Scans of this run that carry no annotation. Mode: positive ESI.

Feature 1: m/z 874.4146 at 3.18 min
             m/z    Rel. Int. [%]
=================================
        401.2030              100
        874.4190               40
        402.2052               21
        456.2083               12
        383.1902                8
        502.2549                7
        757.3401                7
        474.2141                6
        355.1633                5
        457.2191                4
        286.1335                4

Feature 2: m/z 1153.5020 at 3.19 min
             m/z    Rel. Int. [%]
=================================
       1153.4963              100
        689.2459                7
        860.4110                7
       1150.5365                7
        860.3453                6
        528.1891                6
        179.0322                6
       1136.4795                5
        925.8812                5
        785.3770                5
        836.1105                5
        968.3023                5
        905.1240                5
        203.0972                5
        758.3534                5
        903.1786                5
        722.2567                4
       1089.1981                4
        644.2850                4
        279.1367                4
        826.8732                4
        908.4811                4
       1104.3750                4
        539.2791                4
        982.4631                4
        446.1501                4
        567.2979                4
       1036.2952                4

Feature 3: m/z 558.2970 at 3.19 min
             m/z    Rel. Int. [%]
=================================
        558.2921              100
        251.1485               15
        215.1337               14
        523.2799               13
        205.0971               13
        229.1279               13
        513.7770               12
        527.2431               12
        185.1632               12
        237.1133               11
        188.0635               10
        426.2353               10
        141.0947                9
        223.1533                9
        155.0766                9
        226.1145                9
        440.2322                9
        366.1848                8
        143.0438                8
        544.7683                8
        258.1393                8
        434.2428                8
        110.0680                8
        284.1849                8
        473.2638                8
        189.0703                7
        553.0165                7
        544.2741                7

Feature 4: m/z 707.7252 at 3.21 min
             m/z    Rel. Int. [%]
=================================
        707.7262              100
        213.1625               20
        185.1614               12
        155.0802               11
        670.3120               10
        227.1058               10
        201.1181               10
        705.3754               10
        120.0628               10
        695.3149                9
        357.1810                9
        683.7006                8
        548.8011                8
        636.6747                8
        571.1084                8
        705.8624                8
        613.3260                8
        607.8495                8
        681.0999                8
        601.2565                7
        458.2737                7
        536.5568                7
        639.8259                7
        187.1410                7
        534.2137                7
        595.5724                7
        486.1631                7
        302.1245                7

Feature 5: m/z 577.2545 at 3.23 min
             m/z    Rel. Int. [%]
=================================
        185.1611              100
        277.1154               47
        432.1353               41
        120.0776               38
        213.1559               36
        166.0825               35
        276.1360               30
        278.1182               25
        294.1459               24
        217.0809               24
        101.0684               22
        201.1209               19
        577.2561               19
        203.0642               17
        345.1055               17
        231.1098               16
        189.0828               15
         86.0911               14
        102.0485               14
        357.1565               14
        414.1254               14
        214.1644               14
        159.0872               14
        415.2166               14
        494.7088               13
        187.0657               12
        121.0789               12
        143.1133               11

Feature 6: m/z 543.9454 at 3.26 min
             m/z    Rel. Int. [%]
=================================
        188.0672              100
        205.0966               61
        406.2007               40
        405.8713               34
        255.1055               26
        480.2553               23
        183.1493               22
        530.7982               18
        368.8570               16
        198.1051               16
        231.0978               15
        318.1808               15
        186.1201               15
        479.7552               15
        466.2465               15
        363.2074               14
        189.0702               14
        355.1574               14
        199.1759               14
        357.1792               13
        499.7643               13
        129.0988               13
        458.2281               13
        280.1331               13
        369.1877               13
        541.7399               12
        438.2159               12
        363.1796               12

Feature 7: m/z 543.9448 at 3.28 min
             m/z    Rel. Int. [%]
=================================
        188.0682              100
        405.8661               53
        205.0932               47
        406.2089               27
        183.1460               26
        159.0899               20
        479.7515               19
        396.8679               16
        428.8879               14
        415.2303               14
        367.1979               14
        255.1031               13
        272.1314               13
        211.1459               12
        536.7817               11
        120.0764               11
        543.9412               10
        310.8385               10
        203.0981               10
        531.2853               10
        226.1183                9
        416.2253                9
        235.1072                9
        286.1771                9
        343.1587                9
        146.0564                9
        187.0879                8
        201.1202                8

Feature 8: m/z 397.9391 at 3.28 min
             m/z    Rel. Int. [%]
=================================
        120.0772              100
        110.0663               96
        267.1068               40
        231.1202               35
        225.0982               30
        263.1335               26
        201.1227               22
        113.0663               21
        232.1250               20
        395.2028               19
        299.1515               17
        351.6572               17
        240.1080               17
        166.0580               16
        288.1958               16
        350.8347               16
        250.1196               16
         84.0380               15
        197.1022               15
        347.1758               15
        239.1131               15
        167.1106               14
        388.1733               14
        252.1436               13
        230.0686               13
        332.1700               13
        385.2084               13
        131.0450               13

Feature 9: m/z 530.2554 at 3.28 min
             m/z    Rel. Int. [%]
=================================
        263.1377              100
        253.1185               67
        268.1375               64
        120.0749               59
        129.1006               52
        504.2487               47
        136.0722               46
        249.1220               45
        229.1193               42
        173.1269               39
        503.2421               37
        110.0680               37
        458.2518               31
        433.2191               31
        475.2224               31
        201.1208               29
        183.1472               29
        507.1393               28
        240.1057               28
        207.1071               27
        159.0855               27
        455.7171               27
        525.7615               27
        504.7548               26
        388.2177               25
        200.1335               25
        503.0107               25
        185.1610               25

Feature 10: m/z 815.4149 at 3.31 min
             m/z    Rel. Int. [%]
=================================
        815.4092              100
        584.2404               13
        674.2160               11
        554.2451               11
        762.8743               11
        571.3453               11
        292.1044               11
        711.9811               11
        699.2404               10
        332.1022               10
        767.9020               10
        424.1860               10
        764.7675                9
        623.2497                9
        789.3604                9
        639.9534                9
        525.2430                9
        596.5984                9
        651.2698                9
        782.3323                9
        673.1309                9
        484.1758                9
        569.2859                9
        484.3125                9
        256.1292                8
        666.3862                8
        700.7501                8
        705.8499                8

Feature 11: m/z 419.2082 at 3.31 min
             m/z    Rel. Int. [%]
=================================
        188.0660              100
        110.0661               59
        159.0889               34
        129.0957               33
        120.0777               27
        405.8719               22
        198.0937               20
        189.0687               16
        136.0733               16
        384.1787               15
        353.1911               15
        367.2249               15
        387.1890               15
        146.0598               13
        319.1451               13
         86.0885               13
        250.1312               13
        130.0630               12
        320.1674               12
        205.0929               12
        255.1060               12
        283.1527               12
        100.0692               12
        328.1481               12
        359.7018               12
        270.1934               12
        382.1571               12
        363.8574               12

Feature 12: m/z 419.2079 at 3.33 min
             m/z    Rel. Int. [%]
=================================
        188.0670              100
        367.6959               22
        159.0902               21
        206.0975               21
        368.8564               20
        345.1658               19
        367.1895               19
         84.0408               17
        136.0716               16
        396.8771               16
        358.6821               15
        144.0785               14
        255.1105               14
         86.0897               14
        355.1565               13
        354.1671               13
        357.1829               12
        118.0587               12
        402.2236               12
        146.0548               11
        170.0536               11
        181.0942               11
        156.0828               11
        228.1297               11
        308.1735               10
        283.1609               10
        399.8555               10
        258.1082               10

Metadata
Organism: Homo sapiens
MS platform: maXis
Material: sputum
Method: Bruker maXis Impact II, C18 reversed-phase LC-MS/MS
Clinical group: cystic fibrosis
Extract: ethyl acetate and methanol
Project: Longitudinal CF Sputum Samples
Tags: Cystic Fibrosis
